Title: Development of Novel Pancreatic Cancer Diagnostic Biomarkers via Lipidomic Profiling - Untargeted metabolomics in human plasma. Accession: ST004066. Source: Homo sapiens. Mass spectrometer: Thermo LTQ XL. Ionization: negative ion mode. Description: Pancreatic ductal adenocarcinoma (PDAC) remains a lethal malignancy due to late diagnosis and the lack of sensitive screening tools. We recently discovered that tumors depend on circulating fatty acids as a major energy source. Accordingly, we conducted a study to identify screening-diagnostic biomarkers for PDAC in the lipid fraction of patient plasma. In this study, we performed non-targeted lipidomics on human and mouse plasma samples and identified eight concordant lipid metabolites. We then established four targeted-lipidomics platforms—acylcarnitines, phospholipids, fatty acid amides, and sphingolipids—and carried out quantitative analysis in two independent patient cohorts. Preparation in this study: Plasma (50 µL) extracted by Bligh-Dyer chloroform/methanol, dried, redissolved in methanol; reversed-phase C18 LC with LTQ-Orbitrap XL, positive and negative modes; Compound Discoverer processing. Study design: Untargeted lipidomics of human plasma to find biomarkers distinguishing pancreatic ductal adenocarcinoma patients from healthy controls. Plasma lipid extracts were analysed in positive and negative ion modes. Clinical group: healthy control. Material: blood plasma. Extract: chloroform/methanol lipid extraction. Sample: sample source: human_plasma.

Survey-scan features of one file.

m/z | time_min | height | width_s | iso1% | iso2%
155.0 | 0.08 | 5.3e4 | 7 | - | -
91.0 | 0.35 | 5.8e5 | 4 | - | -
91.0 | 0.70 | 1.6e6 | 4 | - | -
91.0 | 0.81 | 7.9e5 | 3 | - | -
187.1 | 0.89 | 6.0e4 | 16 | - | -
160.8 | 1.04 | 1.0e6 | 4 | - | -
162.8 | 1.04 | 9.4e5 | 5 | - | -
197.8 | 1.04 | 7.7e5 | 3 | - | -
195.8 | 1.04 | 6.0e5 | 3 | - | -
199.8 | 1.04 | 4.0e5 | 2 | - | -
154.9 | 1.04 | 2.8e5 | 3 | - | -
94.9 | 1.08 | 1.4e6 | 5 | - | -
150.9 | 1.08 | 1.3e6 | 4 | - | -
152.9 | 1.08 | 1.3e6 | 4 | - | -
268.8 | 1.08 | 1.0e6 | 3 | - | -
210.8 | 1.08 | 8.1e5 | 3 | - | -
270.8 | 1.08 | 6.7e5 | 3 | - | -
208.8 | 1.08 | 6.3e5 | 3 | - | -
266.8 | 1.08 | 6.1e5 | 3 | - | -
154.9 | 1.08 | 4.2e5 | 4 | - | -
212.8 | 1.08 | 3.9e5 | 2 | - | -
215.0 | 1.09 | 4.3e6 | 9 | - | -
217.0 | 1.09 | 1.4e6 | 9 | - | -
92.9 | 1.09 | 1.2e6 | 6 | - | -
220.9 | 1.12 | 3.4e5 | 3 | - | -
225.1 | 1.13 | 2.3e6 | 10 | - | -
160.9 | 1.13 | 5.1e5 | 7 | - | -
187.0 | 1.13 | 5.1e5 | 9 | - | -
218.9 | 1.13 | 3.7e5 | 5 | - | -
228.9 | 1.14 | 4.8e5 | 7 | - | -
103.0 | 1.15 | 1.9e6 | 10 | - | -
105.0 | 1.16 | 6.4e5 | 10 | - | -
238.9 | 1.18 | 6.3e5 | 8 | - | -
170.9 | 1.18 | 5.9e5 | 8 | - | -
113.0 | 1.18 | 3.3e6 | 9 | - | -
181.0 | 1.18 | 6.7e5 | 8 | - | -
249.0 | 1.18 | 5.0e5 | 7 | - | -
306.9 | 1.18 | 2.7e5 | 5 | - | -
179.1 | 1.22 | 2.5e6 | 11 | - | -
293.0 | 1.22 | 2.2e5 | 3 | - | -
157.0 | 1.24 | 6.7e5 | 8 | - | -
89.0 | 1.26 | 6.7e5 | 11 | - | -
269.1 | 1.28 | 6.8e5 | 12 | - | -
147.0 | 1.28 | 5.4e5 | 5 | - | -
103.0 | 1.29 | 2.8e5 | 4 | - | -
167.0 | 1.30 | 2.2e5 | 4 | - | -
152.9 | 1.33 | 4.0e5 | 16 | - | -
210.8 | 1.33 | 2.2e5 | 9 | - | -
150.9 | 1.34 | 4.0e5 | 16 | - | -
197.8 | 1.35 | 7.9e5 | 24 | - | -
199.8 | 1.35 | 3.8e5 | 25 | - | -
164.8 | 1.35 | 3.8e5 | 17 | - | -
129.1 | 1.36 | 8.4e5 | 6 | - | -
367.2 | 1.36 | 4.6e5 | 4 | - | -
160.8 | 1.39 | 1.1e6 | 17 | - | -
162.8 | 1.39 | 1.1e6 | 17 | - | -
195.8 | 1.40 | 6.1e5 | 24 | - | -
369.2 | 1.45 | 2.1e5 | 6 | - | -
397.2 | 1.48 | 2.7e5 | 4 | - | -
154.9 | 1.58 | 1.3e5 | 5 | - | -
242.2 | 1.59 | 3.9e5 | 8 | - | -
91.0 | 1.64 | 1.3e6 | 12 | - | -
410.2 | 1.70 | 4.0e6 | 13 | - | -
412.2 | 1.70 | 1.3e6 | 13 | 22 | -
420.2 | 1.73 | 4.7e6 | 12 | 23 | -
411.2 | 1.73 | 8.2e5 | 14 | - | -
374.2 | 1.74 | 5.3e5 | 11 | - | -
239.1 | 1.78 | 2.6e5 | 8 | - | -
154.9 | 1.87 | 1.3e5 | 28 | - | -
152.9 | 1.93 | 1.7e5 | 24 | - | -
150.9 | 1.93 | 1.7e5 | 26 | - | -
293.2 | 2.06 | 6.4e5 | 9 | 18 | -
191.1 | 2.06 | 5.3e5 | 7 | - | -
329.2 | 2.06 | 1.7e5 | 8 | - | -
239.1 | 2.07 | 1.2e5 | 6 | - | -
255.8 | 2.11 | 2.5e5 | 26 | - | -
219.8 | 2.11 | 1.7e5 | 24 | - | -
257.8 | 2.12 | 2.2e5 | 25 | - | -
221.8 | 2.12 | 1.1e5 | 15 | - | -
164.9 | 2.18 | 2.0e5 | 71 | - | -
213.0 | 2.18 | 1.7e5 | 93 | - | -
105.0 | 2.18 | 1.4e5 | 68 | - | -
89.0 | 2.18 | 1.0e5 | 52 | - | -
129.1 | 2.18 | 9.7e4 | 30 | - | -
169.0 | 2.19 | 8.5e4 | 57 | - | -
91.0 | 2.21 | 8.4e5 | 7 | - | -
170.9 | 2.21 | 1.3e5 | 54 | - | -
166.9 | 2.32 | 6.1e4 | 13 | - | -
213.1 | 2.43 | 5.9e4 | 4 | - | -
91.0 | 2.48 | 6.7e5 | 4 | - | -
267.1 | 2.48 | 1.1e5 | 7 | - | -
141.0 | 2.48 | 7.9e4 | 36 | - | -
91.0 | 2.53 | 8.4e5 | 4 | - | -
238.9 | 2.53 | 9.6e4 | 45 | - | -
233.1 | 2.69 | 2.6e5 | 4 | - | -
448.3 | 2.69 | 7.8e4 | 4 | - | -
113.0 | 2.70 | 1.2e6 | 90 | - | -
91.0 | 2.70 | 7.3e5 | 3 | - | -
265.1 | 2.70 | 1.3e5 | 9 | - | -
242.9 | 2.70 | 1.0e5 | 49 | - | -
187.1 | 2.70 | 8.2e4 | 40 | - | -
159.0 | 2.70 | 7.1e4 | 45 | - | -
181.0 | 2.71 | 1.9e5 | 62 | - | -
201.1 | 2.71 | 7.6e4 | 40 | - | -
175.0 | 2.76 | 2.9e5 | 74 | - | -
91.0 | 2.83 | 4.1e5 | 4 | - | -
215.2 | 2.83 | 1.2e5 | 13 | - | -
239.2 | 2.83 | 8.2e4 | 4 | - | -
249.0 | 2.84 | 9.9e4 | 40 | - | -
239.1 | 2.92 | 2.2e5 | 7 | - | -
187.1 | 2.95 | 7.1e4 | 11 | - | -
243.2 | 2.96 | 8.6e4 | 30 | - | -
311.2 | 2.98 | 1.9e5 | 13 | - | -
391.3 | 3.10 | 8.3e6 | 5 | 25 | 3
427.3 | 3.10 | 2.1e6 | 5 | 25 | 29
91.0 | 3.10 | 7.2e5 | 6 | - | -
459.3 | 3.10 | 4.9e5 | 5 | - | -
449.3 | 3.10 | 3.1e5 | 6 | - | -
454.3 | 3.10 | 2.1e5 | 4 | - | -
243.1 | 3.10 | 9.8e4 | 17 | - | -
395.2 | 3.16 | 1.1e5 | 4 | - | -
325.2 | 3.20 | 2.4e5 | 11 | - | -
241.2 | 3.20 | 1.7e5 | 6 | - | -
295.2 | 3.20 | 1.2e5 | 6 | - | -
249.0 | 3.20 | 8.3e4 | 21 | - | -
437.3 | 3.22 | 1.1e5 | 5 | - | -
250.1 | 3.25 | 8.9e5 | 7 | 15 | -
293.2 | 3.26 | 9.1e4 | 5 | - | -
343.2 | 3.29 | 1.8e5 | 11 | - | -
105.0 | 3.30 | 6.7e4 | 9 | - | -
243.2 | 3.31 | 1.2e5 | 14 | - | -
323.2 | 3.35 | 3.8e5 | 5 | - | -
313.1 | 3.35 | 2.9e5 | 5 | - | -
315.1 | 3.35 | 1.2e5 | 4 | - | -
277.2 | 3.35 | 1.1e5 | 4 | - | -
267.2 | 3.38 | 6.0e4 | 2 | - | -
297.2 | 3.39 | 8.3e4 | 29 | - | -
339.2 | 3.44 | 3.6e5 | 8 | - | -
243.2 | 3.52 | 2.0e5 | 21 | - | -
169.0 | 3.53 | 6.2e4 | 11 | - | -
283.2 | 3.54 | 5.7e4 | 9 | - | -
91.0 | 3.56 | 5.5e5 | 3 | - | -
586.3 | 3.56 | 4.3e5 | 5 | 37 | -
512.3 | 3.56 | 3.5e5 | 5 | - | -
229.2 | 3.56 | 1.3e5 | 84 | - | -
257.2 | 3.57 | 2.3e5 | 43 | - | -
498.3 | 3.57 | 9.5e4 | 3 | - | -
215.2 | 3.57 | 7.6e4 | 30 | - | -
319.2 | 3.61 | 2.4e5 | 5 | - | -
378.2 | 3.67 | 2.1e5 | 6 | - | -
538.3 | 3.69 | 4.5e5 | 6 | 27 | -
269.2 | 3.69 | 9.1e4 | 8 | - | -
473.3 | 3.72 | 7.6e5 | 6 | 31 | -
341.2 | 3.73 | 1.2e5 | 3 | - | -
249.1 | 3.76 | 2.4e5 | 5 | - | -
215.2 | 3.76 | 7.7e4 | 2 | - | -
612.3 | 3.79 | 2.4e5 | 4 | - | -
271.2 | 3.79 | 2.4e5 | 46 | - | -
201.1 | 3.79 | 9.6e4 | 51 | - | -
524.3 | 3.80 | 2.9e5 | 5 | - | -
588.3 | 3.81 | 5.1e5 | 5 | 33 | -
500.3 | 3.83 | 2.6e5 | 5 | - | -
295.2 | 3.85 | 1.3e5 | 4 | - | -
564.3 | 3.86 | 1.3e6 | 6 | 29 | -
476.3 | 3.87 | 2.9e5 | 5 | - | -
554.3 | 3.87 | 9.3e4 | 3 | - | -
379.2 | 3.94 | 2.5e5 | 4 | - | -
145.1 | 3.97 | 5.7e4 | 5 | - | -
285.2 | 3.98 | 3.0e5 | 31 | - | -
299.3 | 3.98 | 3.0e5 | 26 | - | -
173.1 | 3.98 | 1.6e5 | 104 | - | -
187.1 | 3.98 | 1.0e5 | 53 | - | -
297.2 | 3.98 | 8.7e4 | 12 | - | -
325.3 | 3.98 | 7.6e4 | 12 | - | -
159.1 | 3.98 | 6.9e4 | 9 | - | -
311.3 | 3.99 | 7.2e4 | 9 | - | -
215.2 | 3.99 | 6.5e4 | 10 | - | -
590.3 | 4.01 | 1.0e5 | 3 | - | -
566.3 | 4.01 | 7.7e4 | 3 | - | -
540.3 | 4.08 | 3.3e6 | 6 | 28 | 5
452.3 | 4.08 | 2.5e5 | 5 | 21 | -
530.3 | 4.09 | 1.3e5 | 14 | - | -
297.2 | 4.14 | 3.1e5 | 5 | - | -
313.3 | 4.14 | 2.1e5 | 5 | - | -
566.3 | 4.17 | 9.7e5 | 5 | 30 | -
478.3 | 4.17 | 1.6e5 | 4 | - | -
301.2 | 4.18 | 3.6e5 | 4 | - | -
229.2 | 4.18 | 9.4e4 | 22 | - | -
201.1 | 4.18 | 7.5e4 | 15 | - | -
243.2 | 4.20 | 8.2e4 | 20 | - | -
271.2 | 4.21 | 1.1e6 | 4 | 17 | -
257.2 | 4.21 | 9.3e4 | 22 | - | -
269.2 | 4.22 | 8.6e4 | 4 | - | -
311.3 | 4.23 | 6.7e4 | 13 | - | -
436.3 | 4.26 | 1.4e5 | 4 | - | -
524.3 | 4.28 | 6.7e4 | 2 | - | -
215.2 | 4.29 | 6.1e4 | 4 | - | -
360.3 | 4.31 | 1.2e5 | 2 | - | -
554.3 | 4.31 | 1.1e5 | 4 | - | -
325.3 | 4.31 | 9.2e4 | 17 | - | -
465.3 | 4.34 | 9.9e4 | 7 | - | -
353.3 | 4.34 | 7.9e4 | 10 | - | -
339.3 | 4.34 | 7.8e4 | 15 | - | -
103.0 | 4.34 | 6.9e4 | 9 | - | -
363.2 | 4.38 | 6.6e5 | 4 | 23 | -
365.2 | 4.38 | 2.1e5 | 4 | - | -
327.2 | 4.39 | 1.7e6 | 4 | 25 | -
395.2 | 4.39 | 1.0e5 | 3 | - | -
283.2 | 4.39 | 1.0e5 | 2 | - | -
659.5 | 4.42 | 1.4e5 | 7 | - | -
303.2 | 4.45 | 5.5e5 | 5 | 21 | -
349.3 | 4.48 | 7.4e5 | 3 | 17 | -
113.0 | 4.48 | 6.3e5 | 21 | - | -
351.3 | 4.48 | 2.3e5 | 3 | - | -
181.0 | 4.48 | 1.2e5 | 17 | - | -
391.3 | 4.49 | 3.2e5 | 3 | - | -
359.3 | 4.49 | 2.4e5 | 3 | - | -
479.4 | 4.49 | 1.6e5 | 5 | - | -
279.2 | 4.51 | 8.2e5 | 3 | 19 | -
341.3 | 4.51 | 4.2e5 | 13 | 22 | -
299.3 | 4.51 | 4.0e5 | 4 | - | -
313.3 | 4.51 | 3.8e5 | 24 | - | -
445.3 | 4.51 | 1.4e5 | 6 | - | -
325.3 | 4.51 | 1.1e5 | 5 | - | -
339.3 | 4.51 | 1.1e5 | 10 | - | -
367.3 | 4.51 | 9.7e4 | 5 | - | -
257.2 | 4.52 | 8.5e4 | 13 | - | -
329.2 | 4.53 | 1.6e5 | 3 | - | -
480.3 | 4.54 | 2.6e5 | 5 | - | -
568.4 | 4.55 | 1.3e6 | 5 | 30 | -
187.1 | 4.56 | 7.3e4 | 10 | - | -
250.1 | 4.56 | 7.1e4 | 5 | - | -
173.1 | 4.59 | 1.4e5 | 10 | - | -
243.2 | 4.59 | 8.4e4 | 11 | - | -
201.1 | 4.59 | 7.8e4 | 9 | - | -
465.3 | 4.61 | 1.3e6 | 6 | 31 | -
229.2 | 4.62 | 8.9e4 | 11 | - | -
493.4 | 4.62 | 8.5e4 | 6 | - | -
215.2 | 4.62 | 6.6e4 | 7 | - | -
329.2 | 4.65 | 8.0e4 | 2 | - | -
299.3 | 4.69 | 3.7e5 | 7 | 19 | -
369.3 | 4.71 | 2.0e5 | 11 | - | -
327.3 | 4.74 | 4.7e5 | 5 | 20 | -
297.2 | 4.74 | 2.0e5 | 5 | - | -
464.3 | 4.74 | 1.3e5 | 3 | - | -
255.2 | 4.75 | 4.2e5 | 4 | - | -
441.4 | 4.75 | 2.6e5 | 4 | - | -
313.3 | 4.75 | 2.2e5 | 15 | - | -
339.3 | 4.75 | 1.3e5 | 9 | - | -
507.4 | 4.75 | 1.1e5 | 4 | - | -
356.3 | 4.75 | 1.0e5 | 9 | - | -
395.4 | 4.75 | 9.5e4 | 4 | - | -
271.2 | 4.75 | 9.4e4 | 16 | - | -
353.3 | 4.75 | 1.5e5 | 10 | - | -
327.3 | 4.76 | 4.7e5 | 7 | 20 | -
325.3 | 4.77 | 2.1e5 | 6 | - | -
447.3 | 4.77 | 8.9e4 | 2 | - | -
181.0 | 4.79 | 1.4e5 | 12 | - | -
281.2 | 4.83 | 1.6e6 | 3 | 18 | -
113.0 | 4.83 | 6.8e5 | 15 | - | -
355.3 | 4.83 | 4.7e5 | 11 | - | -
327.3 | 4.83 | 3.4e5 | 4 | - | -
317.2 | 4.83 | 1.9e5 | 4 | - | -
331.3 | 4.83 | 1.8e5 | 3 | - | -
409.4 | 4.83 | 1.6e5 | 6 | - | -
381.3 | 4.83 | 1.3e5 | 11 | - | -
341.3 | 4.84 | 5.1e5 | 9 | 21 | -
369.3 | 4.84 | 4.0e5 | 9 | 25 | -
383.3 | 4.84 | 2.5e5 | 10 | - | -
367.3 | 4.84 | 1.3e5 | 11 | - | -
395.3 | 4.84 | 1.1e5 | 5 | - | -
297.2 | 4.85 | 1.2e5 | 3 | - | -
397.4 | 4.86 | 2.9e5 | 5 | - | -
425.4 | 4.86 | 1.5e5 | 4 | - | -
334.3 | 4.87 | 1.3e5 | 2 | - | -
393.3 | 4.88 | 1.8e5 | 3 | - | -
271.2 | 4.88 | 6.2e4 | 6 | - | -
215.2 | 4.90 | 4.9e4 | 4 | - | -
201.1 | 4.93 | 6.1e4 | 10 | - | -
465.3 | 4.95 | 5.4e4 | 14 | - | -
377.3 | 4.97 | 7.1e5 | 5 | 21 | -
379.3 | 4.97 | 2.1e5 | 5 | - | -
387.3 | 4.98 | 1.8e5 | 5 | - | -
404.3 | 4.99 | 7.2e4 | 4 | - | -
346.2 | 5.00 | 3.5e5 | 5 | 19 | -
564.3 | 5.00 | 3.2e5 | 5 | 32 | -
103.0 | 5.00 | 4.5e4 | 7 | - | -
215.2 | 5.07 | 4.4e4 | 5 | - | -
201.1 | 5.13 | 6.6e4 | 7 | - | -
381.3 | 5.13 | 3.2e4 | 5 | - | -
173.1 | 5.14 | 1.1e5 | 22 | - | -
243.2 | 5.14 | 5.9e4 | 13 | - | -
187.1 | 5.19 | 7.3e4 | 21 | - | -
229.2 | 5.19 | 7.1e4 | 23 | - | -
215.2 | 5.19 | 5.2e4 | 11 | - | -
145.1 | 5.19 | 3.8e4 | 10 | - | -
159.1 | 5.19 | 3.8e4 | 9 | - | -
250.1 | 5.20 | 5.0e4 | 12 | - | -
213.0 | 5.22 | 3.6e4 | 14 | - | -
283.3 | 5.30 | 2.6e5 | 5 | - | -
91.0 | 5.30 | 6.6e4 | 23 | - | -
411.4 | 5.31 | 1.6e5 | 16 | - | -
367.3 | 5.31 | 6.6e4 | 5 | - | -
329.3 | 5.31 | 6.3e4 | 4 | - | -
369.3 | 5.32 | 2.4e5 | 13 | 33 | -
383.4 | 5.32 | 2.3e5 | 15 | - | -
397.4 | 5.32 | 2.0e5 | 15 | - | -
425.4 | 5.32 | 9.3e4 | 15 | - | -
367.3 | 5.32 | 9.0e4 | 5 | - | -
395.4 | 5.32 | 7.2e4 | 6 | - | -
355.3 | 5.33 | 2.4e5 | 10 | - | -
313.3 | 5.33 | 8.6e4 | 17 | - | -
381.3 | 5.33 | 8.1e4 | 8 | - | -
372.3 | 5.33 | 7.7e4 | 2 | - | -
409.4 | 5.33 | 6.6e4 | 7 | - | -
353.3 | 5.34 | 3.3e5 | 5 | - | -
243.2 | 5.35 | 8.9e4 | 18 | - | -
117.0 | 5.35 | 7.1e4 | 13 | - | -
271.2 | 5.36 | 1.0e5 | 17 | - | -
299.3 | 5.36 | 1.0e5 | 17 | - | -
201.1 | 5.36 | 6.8e4 | 13 | - | -
187.1 | 5.40 | 1.4e5 | 10 | - | -
201.1 | 5.40 | 1.2e5 | 10 | - | -
215.1 | 5.40 | 9.3e4 | 11 | - | -
173.1 | 5.41 | 2.0e5 | 9 | - | -
229.2 | 5.41 | 1.4e5 | 10 | - | -
257.2 | 5.41 | 1.1e5 | 14 | - | -
159.1 | 5.41 | 6.9e4 | 4 | - | -
243.2 | 5.44 | 1.1e5 | 11 | - | -
215.2 | 5.44 | 9.5e4 | 7 | - | -
285.2 | 5.45 | 9.8e4 | 17 | - | -
187.1 | 5.46 | 1.0e5 | 19 | - | -
293.2 | 5.46 | 5.5e4 | 7 | - | -
229.2 | 5.51 | 9.5e4 | 3 | - | -
886.5 | 5.61 | 6.6e4 | 10 | - | -
139.0 | 5.61 | 5.9e4 | 26 | - | -
433.3 | 5.62 | 3.2e4 | 14 | - | -
885.5 | 5.64 | 1.3e5 | 11 | - | -
91.0 | 5.64 | 4.4e4 | 22 | - | -
191.0 | 5.65 | 8.3e4 | 17 | - | -
447.4 | 5.65 | 3.4e4 | 12 | - | -
405.3 | 5.65 | 3.4e4 | 9 | - | -
130.9 | 5.65 | 2.7e4 | 5 | - | -
419.3 | 5.67 | 4.1e4 | 16 | - | -
169.0 | 5.67 | 3.9e4 | 704 | - | -
173.1 | 5.68 | 5.8e4 | 22 | - | -
165.0 | 5.74 | 5.4e4 | 27 | - | -
355.3 | 5.78 | 4.5e4 | 7 | - | -
381.3 | 5.80 | 4.6e4 | 4 | - | -
257.2 | 5.82 | 4.2e4 | 5 | - | -
229.2 | 5.86 | 4.3e4 | 21 | - | -
557.5 | 5.87 | 5.9e4 | 7 | - | -
257.2 | 5.92 | 4.8e4 | 3 | - | -
117.0 | 5.92 | 4.1e4 | 21 | - | -
159.1 | 5.95 | 3.4e4 | 6 | - | -
181.0 | 5.95 | 3.4e4 | 4 | - | -
341.3 | 5.95 | 3.2e4 | 34 | - | -
699.6 | 5.96 | 3.5e4 | 2 | - | -
313.3 | 5.98 | 4.0e4 | 47 | - | -
425.4 | 5.99 | 3.3e4 | 26 | - | -
719.5 | 6.04 | 1.2e5 | 8 | 45 | -
643.6 | 6.07 | 5.2e4 | 5 | - | -
215.2 | 6.09 | 4.9e4 | 34 | - | -
173.1 | 6.10 | 9.6e4 | 28 | - | -
201.1 | 6.10 | 5.7e4 | 26 | - | -
369.3 | 6.10 | 3.5e4 | 5 | - | -
745.5 | 6.15 | 1.3e5 | 7 | 42 | -
173.1 | 6.23 | 1.1e5 | 4 | - | -
229.2 | 6.24 | 7.3e4 | 41 | - | -
201.1 | 6.24 | 6.8e4 | 13 | - | -
257.2 | 6.24 | 6.0e4 | 33 | - | -
215.1 | 6.24 | 5.1e4 | 13 | - | -
299.3 | 6.24 | 5.1e4 | 50 | - | -
271.2 | 6.24 | 4.9e4 | 38 | - | -
293.2 | 6.24 | 4.0e4 | 38 | - | -
327.3 | 6.24 | 3.7e4 | 46 | - | -
181.0 | 6.24 | 2.8e4 | 10 | - | -
425.4 | 6.24 | 2.8e4 | 5 | - | -
355.3 | 6.25 | 2.7e4 | 15 | - | -
159.1 | 6.38 | 4.1e4 | 42 | - | -
733.5 | 6.38 | 4.1e4 | 5 | - | -
173.1 | 6.39 | 1.1e5 | 21 | - | -
145.1 | 6.39 | 4.3e4 | 50 | - | -
201.1 | 6.40 | 6.7e4 | 8 | - | -
383.4 | 6.45 | 3.1e4 | 5 | - | -
250.1 | 6.53 | 1.5e5 | 14 | - | -
824.5 | 6.54 | 1.3e5 | 9 | 51 | -
251.1 | 6.56 | 2.3e4 | 12 | - | -
138.0 | 6.60 | 3.6e4 | 32 | - | -
91.0 | 6.60 | 3.3e4 | 56 | - | -
131.1 | 6.60 | 2.7e4 | 17 | - | -
239.1 | 6.60 | 2.3e4 | 13 | - | -
737.5 | 6.69 | 1.2e4 | 5 | - | -
747.6 | 6.71 | 2.9e5 | 7 | 46 | 10
115.8 | 6.78 | 1.0e4 | 17 | - | -
850.6 | 6.82 | 9.7e4 | 7 | 51 | 14
773.6 | 6.86 | 1.7e4 | 5 | - | -
776.5 | 6.87 | 1.4e4 | 4 | - | -
826.6 | 6.94 | 1.4e5 | 8 | 48 | 13
582.5 | 6.94 | 9.9e3 | 3 | - | -
